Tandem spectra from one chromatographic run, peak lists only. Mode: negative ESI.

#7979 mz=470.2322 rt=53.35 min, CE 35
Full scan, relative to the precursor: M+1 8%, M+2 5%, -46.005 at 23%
```text
325.179 3
326.073 2
423.328 38
424.389 100
451.204 1
452.189 1
```

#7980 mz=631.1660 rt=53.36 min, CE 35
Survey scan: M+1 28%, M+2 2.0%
```text
221.055 5
251.294 1
259.100 2
286.914 1
295.067 2
305.371 1
323.262 6
325.245 5
353.189 1
365.177 6
367.172 2
381.307 2
391.240 1
405.193 5
409.248 6
443.269 2
464.931 1
467.239 13
469.219 100
485.217 2
487.264 38
513.287 1
525.323 2
529.300 17
569.290 30
571.309 3
587.446 5
589.278 3
613.418 3
```

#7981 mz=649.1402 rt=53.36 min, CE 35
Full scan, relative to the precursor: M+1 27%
```text
473.445 19
474.405 6
491.588 2
531.365 1
532.340 1
543.467 2
573.290 40
574.390 31
587.597 1
588.427 1
605.377 2
606.316 4
617.271 100
618.250 65
631.412 5
632.452 2
```

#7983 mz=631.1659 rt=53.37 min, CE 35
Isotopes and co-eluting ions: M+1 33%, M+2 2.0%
```text
221.112 4
251.292 1
287.269 2
295.237 1
305.284 2
323.134 4
325.158 13
365.222 3
367.211 2
405.086 3
409.241 2
425.114 1
443.245 2
451.383 1
467.251 10
469.200 100
485.256 3
487.272 29
525.215 2
529.236 18
569.344 30
571.278 2
587.431 3
613.350 4
```

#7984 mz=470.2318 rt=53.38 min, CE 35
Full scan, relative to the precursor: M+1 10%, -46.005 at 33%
```text
325.111 3
326.179 2
423.336 43
424.289 100
```

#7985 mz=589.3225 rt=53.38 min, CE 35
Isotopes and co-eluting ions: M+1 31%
```text
236.996 2
253.096 100
266.038 1
267.001 1
269.111 2
295.119 19
383.957 1
384.832 1
457.120 5
473.300 1
529.214 2
545.353 2
547.138 16
571.253 3
```

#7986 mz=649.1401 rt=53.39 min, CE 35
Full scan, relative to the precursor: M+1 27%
```text
473.392 33
474.509 12
491.410 1
572.681 1
573.324 44
574.358 25
587.412 4
588.334 2
589.274 2
605.360 4
606.219 4
617.255 100
618.271 64
625.072 1
631.384 5
632.349 4
```

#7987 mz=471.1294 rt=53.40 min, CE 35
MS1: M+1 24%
```text
145.029 4
163.067 51
289.199 2
307.139 100
325.188 24
423.268 8
424.330 82
425.316 24
427.247 71
453.327 2
```

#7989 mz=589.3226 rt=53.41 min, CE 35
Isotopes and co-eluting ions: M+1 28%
```text
237.204 2
253.051 100
266.165 1
267.150 1
295.025 18
457.152 7
529.292 4
545.287 2
547.211 14
571.364 2
```

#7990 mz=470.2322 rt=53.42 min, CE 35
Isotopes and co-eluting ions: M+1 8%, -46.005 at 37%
```text
325.190 2
326.229 3
423.284 62
424.376 100
425.371 1
426.257 1
439.249 1
452.190 2
```

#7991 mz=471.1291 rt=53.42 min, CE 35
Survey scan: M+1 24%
```text
145.076 4
163.058 49
265.247 1
289.103 1
307.135 100
325.228 14
423.179 4
424.297 75
425.362 10
427.242 69
453.164 1
```

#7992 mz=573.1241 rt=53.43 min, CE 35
```text
175.042 1
365.021 2
455.410 1
487.205 4
492.952 1
513.478 2
529.280 100
555.377 5
```

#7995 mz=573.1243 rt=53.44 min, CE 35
```text
365.242 3
455.413 2
487.189 5
513.338 2
529.278 100
555.376 4
```

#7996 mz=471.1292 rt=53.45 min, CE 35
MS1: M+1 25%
```text
144.947 4
163.066 57
289.164 3
307.093 100
325.218 15
423.467 6
424.347 51
425.269 15
427.210 72
```

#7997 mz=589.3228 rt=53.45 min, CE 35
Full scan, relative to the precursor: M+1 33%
```text
237.212 1
253.137 100
267.108 2
269.083 2
271.163 2
295.062 18
443.216 2
457.132 5
471.818 1
473.150 5
529.242 4
545.238 5
547.310 12
571.382 4
```

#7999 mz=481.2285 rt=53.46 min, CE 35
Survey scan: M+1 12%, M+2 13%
```text
157.075 22
158.891 7
161.032 6
174.928 44
213.130 3
229.094 20
230.094 25
231.051 6
239.207 4
277.148 4
281.179 3
305.135 99
307.312 3
314.187 4
317.004 16
324.887 2
335.394 5
345.177 5
347.221 4
351.970 3
401.305 11
407.375 3
409.139 8
419.429 15
420.311 6
421.343 66
423.337 5
434.014 10
435.217 69
437.255 24
445.238 15
451.082 5
453.433 7
458.055 3
463.318 100
465.402 3
```

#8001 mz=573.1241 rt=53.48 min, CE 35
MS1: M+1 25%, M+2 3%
```text
365.078 1
487.154 4
513.301 2
529.169 100
555.373 2
```

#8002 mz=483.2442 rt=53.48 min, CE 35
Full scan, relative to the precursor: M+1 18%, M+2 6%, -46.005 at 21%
```text
437.279 100
```

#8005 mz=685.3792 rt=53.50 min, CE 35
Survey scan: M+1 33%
```text
343.423 1
477.455 15
505.421 4
519.451 1
521.377 1
522.750 10
523.472 100
565.446 2
667.561 3
```

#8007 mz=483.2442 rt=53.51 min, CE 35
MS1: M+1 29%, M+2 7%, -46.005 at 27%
```text
437.354 100
```

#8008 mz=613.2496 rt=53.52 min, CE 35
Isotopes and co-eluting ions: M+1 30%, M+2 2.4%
```text
192.925 67
200.870 2
219.233 5
231.261 7
233.086 4
235.163 17
247.279 8
249.202 2
257.225 8
275.266 100
277.164 6
319.256 2
337.189 93
353.854 5
355.182 28
357.353 16
369.255 15
433.287 2
437.247 3
457.302 3
468.510 5
507.224 39
527.405 17
541.480 2
547.405 3
551.408 8
557.366 81
565.369 46
567.514 6
569.467 36
583.554 2
587.244 11
592.226 2
592.917 2
594.373 2
595.583 4
```

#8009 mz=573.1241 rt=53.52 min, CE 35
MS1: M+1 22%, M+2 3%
```text
175.033 2
397.267 1
455.262 2
472.100 3
487.177 3
488.205 3
513.358 3
514.275 1
529.217 40
530.231 100
537.390 2
555.426 3
```

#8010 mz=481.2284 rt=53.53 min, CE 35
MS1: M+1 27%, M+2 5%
```text
145.112 6
156.893 23
161.084 28
175.081 49
193.170 4
195.156 4
211.077 5
228.945 4
274.085 10
282.961 4
284.123 5
299.091 4
305.237 94
317.141 6
335.156 7
343.161 5
349.337 4
363.224 31
375.182 5
385.132 6
392.870 11
401.086 6
409.325 18
419.352 46
421.266 75
435.363 50
437.048 33
437.720 14
439.665 4
445.398 10
446.437 6
448.930 6
453.047 5
458.724 8
460.418 6
463.223 100
```

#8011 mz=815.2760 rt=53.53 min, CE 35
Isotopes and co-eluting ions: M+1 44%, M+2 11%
```text
241.077 3
269.130 1
283.050 3
286.940 1
325.186 1
343.170 12
385.187 1
398.919 1
417.169 1
487.161 1
489.244 4
507.343 100
531.274 2
545.195 3
549.311 51
561.194 2
563.431 3
564.261 2
573.213 10
587.324 7
591.268 18
615.513 3
633.250 6
638.747 1
651.127 9
653.268 1
754.207 1
769.501 1
770.608 5
771.411 5
782.181 2
794.445 1
797.165 3
```

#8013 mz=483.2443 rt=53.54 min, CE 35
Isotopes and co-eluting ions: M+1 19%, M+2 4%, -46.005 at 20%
```text
437.286 100
464.238 1
```

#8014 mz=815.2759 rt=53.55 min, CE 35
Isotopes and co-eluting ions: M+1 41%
```text
241.161 5
283.195 4
325.096 2
343.188 13
385.246 2
487.145 2
489.233 6
503.199 1
507.275 100
545.329 3
549.300 54
561.372 2
563.346 2
573.273 6
587.260 5
591.304 14
615.119 2
633.257 5
651.191 8
693.444 2
755.724 2
770.458 3
771.380 4
797.437 4
```

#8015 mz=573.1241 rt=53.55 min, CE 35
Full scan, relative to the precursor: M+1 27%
```text
487.294 1
488.299 4
513.338 3
514.385 1
529.294 38
530.286 100
555.239 3
```

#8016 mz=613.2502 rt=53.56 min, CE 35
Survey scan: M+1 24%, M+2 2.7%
```text
175.122 2
193.073 57
217.135 2
224.927 5
235.032 25
257.138 11
275.195 100
277.160 2
287.301 2
327.139 3
337.090 69
341.395 3
355.163 24
357.187 17
369.308 21
417.328 3
433.215 2
437.350 4
467.436 4
479.560 2
507.393 30
527.383 19
550.922 10
551.741 5
557.256 60
558.198 2
565.300 59
569.394 58
576.597 3
577.416 3
583.332 2
587.207 10
592.472 5
594.537 10
595.324 8
605.289 2
```

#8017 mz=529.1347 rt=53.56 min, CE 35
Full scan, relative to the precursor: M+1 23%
```text
161.148 2
163.030 4
178.976 1
349.152 2
365.166 100
367.219 2
397.265 4
485.172 31
511.295 3
```

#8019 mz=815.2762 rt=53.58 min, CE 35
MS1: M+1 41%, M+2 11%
```text
241.060 1
253.156 3
283.073 5
331.194 1
343.126 11
385.212 3
471.415 2
487.286 2
489.314 8
502.952 1
507.214 100
531.290 2
545.192 2
549.216 50
561.082 1
563.241 2
564.268 1
573.307 5
587.164 3
588.272 1
591.316 12
603.432 1
615.130 2
621.525 1
633.331 8
651.254 10
653.595 1
770.473 1
771.257 3
```

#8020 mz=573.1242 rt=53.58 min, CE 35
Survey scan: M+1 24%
```text
235.186 1
472.202 2
488.258 5
513.439 1
529.394 17
530.194 100
555.349 2
```

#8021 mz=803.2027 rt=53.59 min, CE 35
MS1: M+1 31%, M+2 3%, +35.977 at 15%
```text
587.293 3
605.309 4
757.504 1
759.226 100
```

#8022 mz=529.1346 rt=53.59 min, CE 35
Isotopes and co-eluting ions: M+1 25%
```text
161.040 2
163.131 3
179.112 2
365.144 100
367.188 2
397.334 5
485.213 30
511.305 3
```

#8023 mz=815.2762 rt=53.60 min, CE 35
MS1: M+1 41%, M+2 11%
```text
241.098 2
283.162 4
343.186 13
344.162 3
385.195 2
471.304 1
487.157 2
489.224 4
507.242 100
508.281 18
530.957 1
545.290 1
549.249 52
550.306 11
561.156 1
563.354 2
573.235 5
574.274 2
587.252 3
588.363 1
591.286 16
592.260 3
615.306 5
633.306 7
634.179 1
651.239 7
652.283 1
797.271 2
```

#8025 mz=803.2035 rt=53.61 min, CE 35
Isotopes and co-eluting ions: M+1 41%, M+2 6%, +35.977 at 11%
```text
587.300 3
605.220 2
659.450 1
741.571 1
759.324 100
771.474 1
784.472 2
```

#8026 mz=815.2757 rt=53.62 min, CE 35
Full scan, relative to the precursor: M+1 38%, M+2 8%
```text
241.071 3
283.057 3
307.130 1
325.093 2
343.212 13
344.252 1
385.325 1
463.234 1
487.352 2
489.100 4
507.225 100
508.320 18
531.449 3
545.235 2
549.283 54
550.225 12
561.271 1
573.355 3
587.291 2
591.226 14
592.305 2
615.196 4
616.392 2
633.273 7
634.257 3
651.268 7
652.420 2
677.138 1
771.304 2
797.347 1
```

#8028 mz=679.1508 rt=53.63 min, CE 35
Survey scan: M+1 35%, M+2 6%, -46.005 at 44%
```text
320.936 3
469.238 3
482.506 3
502.358 7
503.583 3
515.256 4
520.973 3
523.203 3
528.560 4
530.594 3
541.544 4
559.281 5
572.932 4
575.720 3
585.439 13
588.130 3
590.473 3
601.167 6
602.351 17
603.389 42
605.314 6
606.241 8
616.406 5
617.520 4
619.301 5
622.534 3
626.289 3
633.360 3
634.868 51
635.480 85
643.411 8
646.391 34
647.321 100
648.784 5
660.254 26
661.325 51
```

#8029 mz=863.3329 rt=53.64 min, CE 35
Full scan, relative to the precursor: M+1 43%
```text
255.216 1
257.231 2
269.061 38
299.282 2
311.225 1
317.330 6
431.303 3
545.295 100
563.215 51
575.473 2
587.330 1
593.401 15
803.338 34
818.666 2
819.490 4
827.416 2
845.352 43
```

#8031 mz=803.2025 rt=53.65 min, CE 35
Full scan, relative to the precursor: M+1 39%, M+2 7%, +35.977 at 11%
```text
587.250 3
605.348 2
701.648 1
758.682 8
759.338 100
785.358 1
```

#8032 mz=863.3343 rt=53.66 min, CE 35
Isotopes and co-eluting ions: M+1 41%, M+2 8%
```text
269.056 36
299.126 2
317.236 6
413.148 2
431.266 2
527.472 1
545.220 100
546.120 1
563.282 54
575.481 1
592.810 1
593.418 16
743.503 1
802.859 1
803.478 36
819.124 3
845.418 54
```

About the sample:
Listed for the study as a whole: Petroselinum crispum, blank sample
MS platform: LTQ-FT (Thermo Fisher Scientific)
Run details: organism: Petroselinum crispum; treatment: cultivation shelf grown, 15N labeled; cultivar: Paramount
Project: LC-MS analysis of parsley
